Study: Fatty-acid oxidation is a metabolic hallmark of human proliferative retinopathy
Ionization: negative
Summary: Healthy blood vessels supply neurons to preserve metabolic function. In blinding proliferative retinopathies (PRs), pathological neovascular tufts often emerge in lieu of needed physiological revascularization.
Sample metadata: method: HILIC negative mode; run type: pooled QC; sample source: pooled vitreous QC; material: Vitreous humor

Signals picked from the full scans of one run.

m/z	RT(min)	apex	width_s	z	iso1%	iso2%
89.024	0.43	1.1e6	1	-	-	-
157.016	0.43	1.6e5	14	-	-	-
124.012	0.43	1.5e5	18	-	-	-
113.022	0.44	5.9e5	4	-	-	-
196.994	0.44	2.9e5	56	-	-	-
100.934	0.45	1.1e6	1	-	-	-
89.024	0.46	1.2e6	3	-	-	-
99.006	0.46	4.1e5	84	-	-	-
212.089	0.46	3.5e5	45	-	-	-
127.001	0.46	6.1e5	14	-	-	-
221.085	0.46	1.7e5	10	-	-	-
227.202	0.46	1.4e5	9	-	-	-
267.036	0.47	8.3e5	52	-	-	-
211.010	0.47	2.1e5	48	-	-	-
263.054	0.47	1.5e5	5	-	-	-
116.929	0.47	1.5e5	13	-	-	-
141.001	0.48	2.2e5	4	-	-	-
176.976	0.48	2.1e5	39	-	-	-
157.033	0.48	2.4e5	47	-	-	-
190.999	0.48	1.9e5	23	-	-	-
89.024	0.50	1.2e6	2	-	-	-
225.080	0.50	2.4e5	61	-	-	-
199.171	0.50	1.6e5	21	-	-	-
119.017	0.51	1.0e6	6	-	-	-
89.024	0.51	1.2e6	2	-	-	-
110.993	0.51	3.1e5	5	-	-	-
89.024	0.54	1.3e6	1	-	-	-
233.047	0.55	2.8e5	42	-	-	-
89.024	0.55	1.2e6	2	-	-	-
119.017	0.55	1.1e6	4	-	-	-
287.044	0.55	1.5e5	37	-	-	-
100.934	0.57	1.2e6	4	-	-	-
330.998	0.57	2.3e5	37	-	-	-
188.977	0.58	2.0e5	36	-	-	-
96.977	0.58	1.5e5	13	-	-	-
172.962	0.58	1.4e5	2	-	-	-
141.001	0.59	1.9e5	6	-	-	-
89.024	0.60	1.3e6	3	-	-	-
95.980	0.60	1.9e5	22	-	-	-
110.993	0.63	3.4e5	5	-	-	-
